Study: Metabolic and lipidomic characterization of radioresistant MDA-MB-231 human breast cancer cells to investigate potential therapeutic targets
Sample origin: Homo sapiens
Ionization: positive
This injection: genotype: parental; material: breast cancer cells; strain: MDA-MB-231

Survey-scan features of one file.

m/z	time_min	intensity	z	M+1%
735.6	1.07	2.0e4	-	-
686.0	1.07	1.9e4	-	-
1169.4	1.07	1.8e4	-	-
585.1	1.07	2.8e4	-	-
832.0	1.07	2.5e4	-	-
843.7	1.07	1.8e4	-	-
627.1	1.07	2.3e4	-	-
821.1	1.07	2.2e4	1	82
800.1	1.07	3.0e4	-	-
799.5	1.07	2.5e4	-	-
706.5	1.07	2.5e4	-	-
944.0	1.07	2.1e4	-	-
1038.4	1.07	1.8e4	-	-
1009.8	1.07	2.8e4	-	-
703.6	1.07	2.6e4	-	-
794.5	1.07	2.1e4	-	-
750.4	1.07	1.8e4	-	-
623.4	1.07	1.8e4	-	-
591.2	1.08	2.3e4	-	-
823.5	1.08	2.3e4	-	-
1033.2	1.08	2.0e4	-	-
796.7	1.08	2.0e4	-	-
504.6	1.08	1.7e4	-	-
815.0	1.08	2.7e4	-	-
824.3	1.08	2.2e4	-	-
614.9	1.08	1.9e4	-	-
617.1	1.08	1.9e4	-	-
826.4	1.08	1.8e4	-	-
703.8	1.08	1.8e4	-	-
747.0	1.08	1.7e4	-	-
789.7	1.08	3.3e4	-	-
706.5	1.08	2.8e4	1	55
718.7	1.08	2.5e4	-	-
896.7	1.08	2.4e4	-	-
825.0	1.08	2.1e4	-	-
809.4	1.08	2.6e4	-	-
625.0	1.08	2.1e4	-	-
586.2	1.08	2.0e4	-	-
791.0	1.08	1.9e4	-	-
624.6	1.08	1.7e4	-	-
768.5	1.08	2.6e4	-	-
806.3	1.08	2.6e4	1	56
577.0	1.08	2.5e4	-	-
798.2	1.08	2.1e4	-	-
792.4	1.08	1.7e4	-	-
768.5	1.09	2.9e4	-	-
782.5	1.09	2.7e4	-	-
609.0	1.09	2.5e4	-	-
748.7	1.09	2.5e4	-	-
809.4	1.09	2.2e4	-	-
676.2	1.09	2.1e4	1	68
815.0	1.09	1.9e4	-	-
812.8	1.09	1.9e4	-	-
843.0	1.09	1.8e4	-	-
775.8	1.09	1.8e4	-	-
522.6	1.09	1.7e4	-	-
1009.1	1.09	3.3e4	-	-
610.2	1.09	2.9e4	-	-
795.8	1.09	2.0e4	-	-
580.0	1.09	1.9e4	-	-
576.7	1.09	2.7e4	-	-
734.2	1.09	2.7e4	-	-
833.2	1.09	2.5e4	-	-
791.5	1.09	1.8e4	-	-
632.9	1.09	1.7e4	-	-
1037.7	1.09	1.7e4	-	-
592.6	1.09	3.6e4	-	-
1042.1	1.09	2.2e4	-	-
614.9	1.09	2.1e4	-	-
811.4	1.09	2.0e4	-	-
772.6	1.09	2.0e4	1	76
1034.1	1.09	1.9e4	-	-
564.4	1.10	2.3e4	-	-
1041.3	1.10	2.0e4	-	-
734.7	1.10	3.4e4	-	-
578.1	1.10	3.0e4	-	-
594.2	1.10	2.8e4	-	-
1036.5	1.10	2.7e4	-	-
706.5	1.10	2.5e4	-	-
480.6	1.10	1.9e4	-	-
591.9	1.10	1.8e4	-	-
1035.0	1.10	2.2e4	-	-
532.4	1.10	2.5e4	-	-
1033.9	1.10	2.1e4	-	-
627.3	1.10	2.0e4	-	-
834.3	1.10	2.0e4	-	-
799.1	1.10	2.0e4	-	-
631.9	1.10	1.8e4	-	-
799.7	1.10	1.7e4	-	-
576.6	1.10	3.2e4	-	-
762.4	1.10	3.1e4	-	-
508.7	1.10	2.9e4	-	-
687.3	1.10	2.0e4	-	-
960.1	1.10	1.8e4	-	-
817.0	1.11	3.4e4	-	-
808.6	1.11	2.6e4	1	65
791.0	1.11	2.6e4	1	46
564.0	1.11	2.4e4	-	-
685.0	1.11	2.2e4	-	-
1037.4	1.11	1.9e4	-	-
769.4	1.11	1.8e4	-	-
733.2	1.11	2.9e4	-	-
595.6	1.11	2.7e4	-	-
821.1	1.11	2.5e4	-	-
748.5	1.11	2.4e4	1	70
721.3	1.11	2.3e4	-	-
985.7	1.11	1.9e4	-	-
537.1	1.11	1.9e4	-	-
812.4	1.11	1.9e4	-	-
718.5	1.11	3.1e4	-	-
592.8	1.11	2.9e4	-	-
769.4	1.11	1.9e4	-	-
616.9	1.11	1.8e4	1	63
1168.8	1.11	1.7e4	-	-
774.5	1.11	2.6e4	1	62
750.5	1.11	2.0e4	-	-
826.1	1.11	1.9e4	1	63
834.1	1.11	1.9e4	-	-
616.1	1.11	1.9e4	-	-
707.4	1.11	1.7e4	-	-
789.4	1.11	3.6e4	-	-
562.7	1.11	3.0e4	-	-
799.9	1.12	3.0e4	-	-
598.5	1.12	1.9e4	-	-
747.8	1.12	1.7e4	-	-
595.2	1.12	3.2e4	-	-
595.8	1.12	2.8e4	-	-
895.1	1.12	2.6e4	-	-
579.9	1.12	2.5e4	1	54
626.8	1.12	2.3e4	-	-
624.9	1.12	2.2e4	-	-
810.5	1.12	3.0e4	-	-
684.1	1.12	3.0e4	-	-
624.6	1.12	2.5e4	-	-
806.4	1.12	2.2e4	-	-
817.8	1.12	3.1e4	-	-
775.0	1.12	2.5e4	-	-
685.1	1.12	2.2e4	-	-
522.7	1.12	2.2e4	-	-
680.0	1.12	2.1e4	-	-
1015.1	1.12	2.0e4	-	-
615.3	1.12	1.8e4	-	-
610.0	1.13	3.4e4	-	-
815.5	1.13	2.5e4	-	-
612.4	1.13	2.0e4	-	-
849.5	1.13	2.0e4	-	-
687.8	1.13	2.0e4	-	-
718.1	1.13	1.7e4	-	-
759.5	1.13	3.5e4	-	-
585.1	1.13	2.9e4	-	-
794.6	1.13	2.6e4	-	-
565.2	1.13	2.1e4	-	-
822.4	1.13	1.9e4	-	-
532.2	1.13	3.0e4	1	42
790.1	1.13	2.6e4	-	-
822.7	1.13	2.1e4	-	-
533.1	1.13	1.8e4	-	-
811.7	1.13	2.3e4	-	-
782.8	1.13	2.1e4	-	-
944.0	1.13	2.1e4	1	60
831.6	1.13	2.0e4	-	-
628.2	1.13	1.9e4	-	-
523.0	1.13	1.8e4	-	-
626.9	1.13	2.3e4	-	-
643.0	1.13	1.9e4	-	-
1039.3	1.13	1.9e4	-	-
600.4	1.13	1.9e4	-	-
827.9	1.13	1.9e4	-	-
611.6	1.14	2.6e4	-	-
985.3	1.14	2.3e4	-	-
704.5	1.14	2.2e4	-	-
1036.2	1.14	2.2e4	-	-
730.6	1.14	1.7e4	-	-
800.2	1.14	3.1e4	-	-
609.3	1.14	2.9e4	-	-
985.0	1.14	2.1e4	-	-
808.8	1.14	2.0e4	-	-
734.2	1.14	1.8e4	-	-
1057.4	1.14	1.7e4	-	-
808.7	1.14	2.9e4	-	-
776.3	1.14	2.3e4	-	-
744.4	1.14	2.3e4	-	-
826.4	1.14	1.7e4	-	-
820.8	1.14	3.1e4	1	57
774.6	1.14	2.4e4	-	-
798.7	1.14	2.4e4	-	-
1169.1	1.14	2.3e4	-	-
537.5	1.14	2.2e4	-	-
580.5	1.14	1.9e4	-	-
735.6	1.14	1.8e4	-	-
897.2	1.14	1.8e4	-	-
719.8	1.14	2.5e4	-	-
797.6	1.14	2.3e4	-	-
812.9	1.14	2.3e4	-	-
794.8	1.14	1.9e4	-	-
768.6	1.15	2.2e4	-	-
1037.1	1.15	2.1e4	-	-
825.3	1.15	2.1e4	-	-
565.1	1.15	1.8e4	-	-
1014.5	1.15	2.7e4	1	50
746.8	1.15	2.7e4	-	-
821.3	1.15	2.3e4	-	-
585.5	1.15	2.3e4	-	-
686.1	1.15	2.1e4	-	-
1058.3	1.15	2.0e4	-	-
829.6	1.15	1.8e4	-	-
1043.8	1.15	1.7e4	1	89
718.6	1.15	3.4e4	-	-
508.6	1.15	2.6e4	-	-
579.6	1.15	2.5e4	-	-
1168.5	1.15	2.4e4	-	-
795.9	1.15	2.4e4	-	-
766.4	1.15	2.0e4	-	-
894.5	1.15	2.0e4	-	-
687.3	1.15	2.0e4	-	-
670.9	1.15	1.9e4	-	-
805.8	1.15	1.8e4	-	-
609.5	1.15	3.3e4	-	-
762.6	1.15	3.1e4	1	48
720.8	1.15	2.9e4	-	-
508.8	1.15	2.5e4	-	-
824.2	1.15	2.3e4	-	-
896.5	1.15	2.1e4	-	-
792.6	1.15	2.0e4	-	-
834.6	1.15	1.8e4	-	-
706.5	1.15	3.0e4	1	54
564.2	1.15	2.6e4	-	-
796.9	1.15	2.5e4	-	-
748.3	1.15	2.2e4	-	-
480.7	1.15	2.1e4	-	-
1054.1	1.15	1.8e4	-	-
782.8	1.16	2.9e4	-	-
591.9	1.16	2.6e4	-	-
537.2	1.16	2.1e4	-	-
504.6	1.16	2.0e4	-	-
617.7	1.16	1.9e4	-	-
763.3	1.16	1.8e4	-	-
807.6	1.16	1.8e4	-	-
810.6	1.16	3.0e4	-	-
833.3	1.16	2.9e4	-	-
687.9	1.16	2.3e4	-	-
747.7	1.16	2.1e4	-	-
823.3	1.16	2.0e4	-	-
684.1	1.16	2.4e4	-	-
813.4	1.16	2.3e4	-	-
815.6	1.16	2.1e4	-	-
774.2	1.16	1.9e4	-	-
824.5	1.16	1.8e4	-	-
733.6	1.16	3.3e4	-	-
1034.6	1.16	3.1e4	-	-
593.0	1.16	3.0e4	-	-
817.1	1.16	2.7e4	-	-
577.6	1.16	2.5e4	-	-
747.0	1.16	2.4e4	-	-
754.5	1.16	2.0e4	-	-
792.2	1.16	1.9e4	1	78
806.3	1.16	1.8e4	-	-
607.3	1.16	1.8e4	-	-
585.1	1.16	2.7e4	-	-
798.8	1.16	2.2e4	-	-
825.0	1.16	2.2e4	-	-
599.2	1.16	2.0e4	-	-
686.8	1.16	1.9e4	-	-
896.0	1.17	3.3e4	-	-
1042.3	1.17	2.8e4	-	-
747.5	1.17	2.5e4	-	-
721.3	1.17	2.4e4	-	-
775.4	1.17	2.4e4	-	-
748.6	1.17	2.0e4	-	-
776.6	1.17	2.0e4	-	-
772.7	1.17	2.0e4	-	-
670.5	1.17	1.9e4	-	-
986.5	1.17	1.8e4	-	-
609.0	1.17	3.1e4	-	-
895.4	1.17	2.9e4	-	-
823.2	1.17	2.7e4	-	-
896.0	1.17	2.5e4	-	-
612.0	1.17	2.2e4	-	-
987.4	1.17	1.8e4	-	-
561.1	1.17	1.7e4	-	-
734.6	1.17	3.5e4	-	-
595.1	1.17	3.4e4	-	-
831.9	1.17	2.4e4	-	-
1035.5	1.17	2.3e4	-	-
703.2	1.17	2.0e4	-	-
849.5	1.17	1.8e4	1	61
810.9	1.17	1.7e4	-	-
1036.8	1.17	2.7e4	-	-
812.6	1.17	2.2e4	-	-
704.6	1.17	2.1e4	-	-
627.1	1.17	2.0e4	-	-
580.1	1.17	1.9e4	-	-
593.8	1.18	2.6e4	-	-
836.3	1.18	1.9e4	-	-
565.1	1.18	1.8e4	-	-
795.4	1.18	1.7e4	-	-
594.2	1.18	3.2e4	-	-
591.1	1.18	1.9e4	-	-
1129.5	1.18	1.8e4	-	-
770.5	1.18	1.7e4	-	-
720.1	1.18	3.5e4	-	-
808.4	1.18	2.8e4	-	-
1035.0	1.18	1.9e4	1	78
1168.4	1.18	1.8e4	-	-
796.0	1.18	1.8e4	-	-
812.3	1.18	1.8e4	-	-
612.2	1.18	2.4e4	-	-
623.3	1.18	1.8e4	-	-
1168.4	1.18	2.5e4	-	-
608.0	1.18	2.0e4	-	-
896.7	1.18	2.0e4	-	-
522.5	1.18	1.9e4	-	-
631.0	1.18	1.8e4	-	-
791.6	1.18	1.7e4	-	-
564.2	1.19	2.9e4	-	-
594.2	1.19	2.7e4	-	-
748.7	1.19	2.5e4	-	-
833.3	1.19	1.9e4	-	-
894.9	1.19	1.9e4	-	-
804.8	1.19	3.3e4	-	-
834.3	1.19	3.1e4	-	-
1035.9	1.19	2.6e4	-	-
784.2	1.19	2.4e4	-	-
537.1	1.19	2.4e4	-	-
730.5	1.19	2.4e4	-	-
836.6	1.19	2.3e4	-	-
754.4	1.19	1.8e4	-	-
734.8	1.19	3.2e4	-	-
822.7	1.19	2.8e4	-	-
834.5	1.19	2.1e4	-	-
614.5	1.19	2.0e4	-	-
1038.9	1.19	1.8e4	-	-
1008.9	1.20	2.6e4	-	-
796.8	1.20	2.4e4	-	-
815.0	1.20	2.3e4	-	-
633.0	1.20	2.0e4	-	-
825.5	1.20	1.7e4	-	-
576.6	1.20	2.7e4	-	-
896.4	1.20	2.6e4	1	62
795.6	1.20	2.1e4	-	-
797.2	1.20	1.7e4	-	-
985.3	1.20	2.5e4	-	-
944.4	1.20	2.0e4	1	62
642.0	1.20	1.7e4	-	-
1024.6	1.20	2.7e4	-	-
1040.2	1.20	2.2e4	1	69
1043.5	1.20	2.1e4	1	73
794.5	1.20	2.0e4	-	-
613.1	1.20	2.0e4	-	-
1032.3	1.20	1.9e4	-	-
828.1	1.20	1.9e4	1	48
616.8	1.20	1.9e4	-	-
933.8	1.20	1.7e4	-	-
944.9	1.20	2.5e4	-	-
624.9	1.20	2.1e4	-	-
584.6	1.20	1.8e4	-	-
768.5	1.21	2.4e4	-	-
598.9	1.21	2.1e4	-	-
671.2	1.21	1.7e4	-	-
782.6	1.21	3.5e4	1	55
718.5	1.21	2.9e4	-	-
777.1	1.21	2.0e4	-	-
735.6	1.21	1.9e4	-	-
1054.7	1.21	1.9e4	-	-
641.2	1.21	1.8e4	-	-
600.9	1.21	1.7e4	1	60
721.5	1.21	3.1e4	1	50
817.4	1.21	3.0e4	-	-
1019.5	1.21	2.5e4	-	-
595.4	1.21	2.5e4	-	-
523.0	1.21	2.3e4	-	-
685.8	1.21	1.9e4	-	-
794.4	1.21	1.8e4	-	-
778.2	1.21	1.8e4	-	-
823.6	1.21	1.8e4	-	-
532.3	1.21	3.4e4	-	-
808.6	1.21	2.9e4	-	-
592.5	1.21	2.8e4	-	-
744.5	1.21	2.1e4	-	-
1041.6	1.21	1.9e4	-	-
1057.2	1.21	1.7e4	-	-
594.5	1.21	3.2e4	-	-
1038.6	1.21	1.9e4	-	-
688.6	1.21	1.7e4	-	-
816.1	1.22	2.3e4	-	-
1036.5	1.22	2.2e4	-	-
592.0	1.22	2.1e4	-	-
841.7	1.22	2.0e4	-	-
632.8	1.22	1.7e4	-	-
746.6	1.22	2.9e4	-	-
593.3	1.22	2.9e4	-	-
895.4	1.22	2.7e4	-	-
775.1	1.22	2.4e4	-	-
580.2	1.22	2.4e4	-	-
1042.6	1.22	2.0e4	-	-
564.1	1.22	2.8e4	-	-
774.6	1.22	2.4e4	-	-
579.6	1.22	2.4e4	-	-
810.0	1.22	2.1e4	-	-
600.7	1.22	1.8e4	-	-
